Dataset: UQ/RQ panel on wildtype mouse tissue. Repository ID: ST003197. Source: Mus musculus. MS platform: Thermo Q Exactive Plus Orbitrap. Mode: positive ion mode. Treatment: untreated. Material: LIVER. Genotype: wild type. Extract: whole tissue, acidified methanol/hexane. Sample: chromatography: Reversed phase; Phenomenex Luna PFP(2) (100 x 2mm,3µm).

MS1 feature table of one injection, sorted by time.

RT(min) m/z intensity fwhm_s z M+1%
0.47 758.938 4.0e4 4 - -
0.47 784.284 3.6e4 4 - -
0.47 858.618 3.5e4 1 - -
0.47 826.549 3.0e4 1 - -
0.47 620.434 2.8e4 3 - -
0.47 846.595 2.7e4 1 - -
0.47 823.580 2.6e4 2 - -
0.47 727.544 2.6e4 2 - -
0.47 644.497 2.0e4 1 - -
0.47 672.522 1.9e4 3 - -
0.48 792.799 3.0e4 2 - -
0.48 848.540 2.6e4 1 - -
0.48 634.449 2.5e4 3 - -
0.48 708.502 2.5e4 6 - -
0.48 770.416 1.6e4 1 - -
0.48 802.536 3.0e4 7 2 69
0.48 862.630 3.0e4 2 - -
0.48 824.590 2.6e4 3 - -
0.48 749.529 2.2e4 3 - -
0.48 635.464 2.1e4 1 - -
0.48 701.530 1.8e4 5 - -
0.48 748.564 4.1e4 2 - -
0.48 753.556 3.0e4 5 - -
0.48 678.473 2.4e4 2 - -
0.48 768.265 2.4e4 6 - -
0.48 722.505 2.3e4 3 - -
0.48 652.416 2.0e4 1 - -
0.48 862.640 1.7e4 2 - -
0.48 917.566 2.7e4 1 - -
0.48 912.556 2.1e4 4 - -
0.48 789.627 4.2e4 3 - -
0.48 768.847 2.4e4 1 - -
0.48 608.386 2.2e4 2 - -
0.49 902.576 3.8e4 1 1 58
0.49 803.537 2.7e4 5 - -
0.49 900.539 1.8e4 4 - -
0.49 812.041 1.7e4 2 - -
0.49 881.520 1.6e4 1 - -
0.49 864.536 1.9e4 3 - -
0.49 624.506 1.6e4 3 - -
0.49 874.539 3.2e4 8 1 53
0.49 848.550 2.5e4 2 - -
0.49 908.519 2.2e4 7 - -
0.49 803.544 2.2e4 1 - -
0.49 863.556 1.7e4 3 - -
0.50 860.503 3.9e4 2 - -
0.50 941.485 3.7e4 4 - -
0.50 884.516 3.2e4 2 - -
0.50 861.528 3.1e4 5 - -
0.50 882.487 2.8e4 1 - -
0.50 898.512 1.6e4 2 1 83
0.50 826.542 2.9e4 4 - -
0.50 892.491 2.4e4 4 1 68
0.51 843.519 2.6e4 2 - -
0.51 840.551 2.5e4 5 - -
0.51 886.547 3.6e4 8 - -
0.51 798.584 3.2e4 2 - -
0.51 817.550 1.8e4 2 - -
0.51 886.543 3.9e4 2 - -
0.51 882.502 2.7e4 3 - -
0.52 868.505 2.4e4 3 - -
0.52 795.046 1.8e4 2 - -
0.52 852.519 2.8e4 2 1 57
0.52 866.511 2.2e4 2 - -
0.52 848.555 2.9e4 1 1 43
0.52 942.500 2.6e4 1 1 62
0.52 883.519 2.1e4 3 - -
0.52 839.547 2.0e4 1 - -
0.52 791.041 1.8e4 3 - -
0.52 878.586 2.5e4 1 - -
0.52 863.560 1.7e4 2 - -
0.52 869.525 1.7e4 2 - -
0.53 798.601 3.5e4 1 - -
0.53 822.576 2.2e4 1 - -
0.53 875.533 1.9e4 1 - -
0.53 917.523 1.6e4 1 - -
0.53 880.574 1.7e4 2 - -
0.60 861.534 1.6e4 1 - -
0.60 856.531 1.7e4 2 - -
0.60 942.488 2.7e4 9 - -
0.60 931.526 2.2e4 5 1 65
0.61 848.555 2.9e4 5 - -
0.61 868.510 2.5e4 1 - -
0.61 927.512 1.9e4 6 - -
0.61 861.524 2.8e4 14 - -
0.61 881.519 1.7e4 4 - -
0.62 877.534 2.2e4 1 - -
0.62 789.624 2.0e4 1 - -
0.62 916.528 2.5e4 4 1 54
0.62 898.512 1.7e4 5 - -
0.62 708.502 1.7e4 4 - -
0.62 882.500 3.1e4 4 - -
0.62 890.591 2.6e4 4 - -
0.62 839.545 1.8e4 7 - -
0.63 885.543 4.3e4 208 - -
0.63 731.532 2.9e4 6 - -
0.63 870.543 1.8e4 4 - -
0.63 853.526 1.7e4 5 - -
0.63 931.531 1.6e4 1 - -
0.63 798.593 2.6e4 2 - -
0.63 890.572 1.9e4 3 - -
0.63 855.567 2.6e4 5 - -
0.63 738.514 2.8e4 11 - -
0.63 908.520 2.2e4 2 - -
0.63 878.559 1.7e4 1 - -
0.64 623.502 2.7e4 52 - -
0.64 802.535 2.1e4 4 - -
0.64 866.504 2.0e4 1 - -
0.64 899.504 1.6e4 1 - -
0.64 868.498 3.0e4 1 - -
0.64 856.575 2.5e4 4 - -
0.64 875.530 1.8e4 2 - -
0.65 792.250 2.4e4 7 - -
0.65 874.546 3.2e4 2 - -
0.65 826.547 2.6e4 7 - -
0.65 725.530 2.0e4 10 - -
0.65 758.937 1.7e4 9 - -
0.65 881.534 1.6e4 1 - -
0.65 779.545 2.7e4 14 - -
0.65 893.500 1.6e4 5 - -
0.66 857.530 1.9e4 3 - -
0.66 700.528 1.8e4 8 - -
0.66 882.487 2.5e4 1 - -
0.66 848.479 2.0e4 2 - -
0.66 724.531 4.2e4 21 - -
0.66 616.461 2.5e4 2 - -
0.66 759.283 2.3e4 4 - -
0.66 653.544 3.9e4 106 - -
0.66 726.543 3.1e4 46 - -
0.66 822.589 2.1e4 3 - -
0.66 792.311 2.1e4 7 - -
0.66 892.497 1.8e4 3 - -
0.67 748.562 1.9e4 2 - -
0.67 792.859 2.1e4 7 - -
0.67 795.041 1.7e4 7 - -
0.67 752.557 3.7e4 16 - -
0.67 602.521 2.3e4 10 - -
0.68 884.518 4.0e4 28 - -
0.68 774.597 3.2e4 15 - -
0.68 877.535 2.3e4 2 - -
0.68 798.603 2.7e4 3 - -
0.68 861.532 2.2e4 2 - -
0.68 791.041 2.0e4 6 - -
0.68 748.564 1.8e4 2 - -
0.69 821.590 3.9e4 9 - -
0.69 890.572 2.2e4 6 - -
0.69 860.498 3.8e4 19 - -
0.69 852.511 3.5e4 8 - -
0.69 674.504 1.7e4 2 1 44
0.69 826.552 2.3e4 1 - -
0.69 692.523 1.6e4 3 - -
0.70 874.539 3.6e4 9 - -
0.70 868.505 3.1e4 3 - -
0.70 759.202 1.6e4 10 - -
0.70 882.503 2.9e4 8 - -
0.70 848.552 2.5e4 2 1 51
0.70 840.544 2.3e4 8 1 59
0.70 846.570 1.9e4 1 - -
0.70 862.516 1.6e4 2 - -
0.70 877.543 2.9e4 1 - -
0.70 892.496 2.1e4 9 - -
0.70 866.510 2.0e4 5 - -
0.70 908.522 1.9e4 7 - -
0.70 802.542 1.6e4 1 - -
0.71 868.491 3.1e4 4 - -
0.71 703.569 2.5e4 41 - -
0.72 907.617 3.4e4 4 - -
0.72 758.343 4.1e4 48 - -
0.72 903.575 2.7e4 5 - -
0.72 824.569 2.6e4 1 - -
0.72 839.541 1.9e4 7 - -
0.72 801.681 1.8e4 20 - -
0.73 855.570 3.2e4 10 - -
0.73 680.478 2.1e4 3 - -
0.73 880.598 2.6e4 3 - -
0.73 600.507 2.5e4 3 - -
0.73 708.505 1.8e4 12 - -
0.73 878.584 3.2e4 7 - -
0.73 731.531 2.7e4 2 - -
0.73 883.519 2.1e4 9 - -
0.74 826.548 2.9e4 3 - -
0.74 825.562 2.1e4 4 - -
0.74 758.799 3.7e4 49 - -
0.74 874.546 3.5e4 3 - -
0.74 833.447 1.6e4 4 - -
0.74 763.597 3.0e4 11 - -
0.74 799.535 3.3e4 3 - -
0.74 870.541 2.6e4 5 - -
0.74 853.528 1.9e4 5 - -
0.75 927.519 1.9e4 3 - -
0.75 827.545 2.0e4 16 - -
0.75 933.520 1.7e4 3 1 89
0.75 873.551 1.6e4 3 - -
0.76 926.517 3.8e4 9 - -
0.76 942.528 3.7e4 2 1 44
0.76 789.625 3.5e4 15 - -
0.76 932.493 3.0e4 2 - -
0.76 847.538 2.8e4 3 - -
0.76 853.518 2.4e4 2 - -
0.76 792.249 1.9e4 2 - -
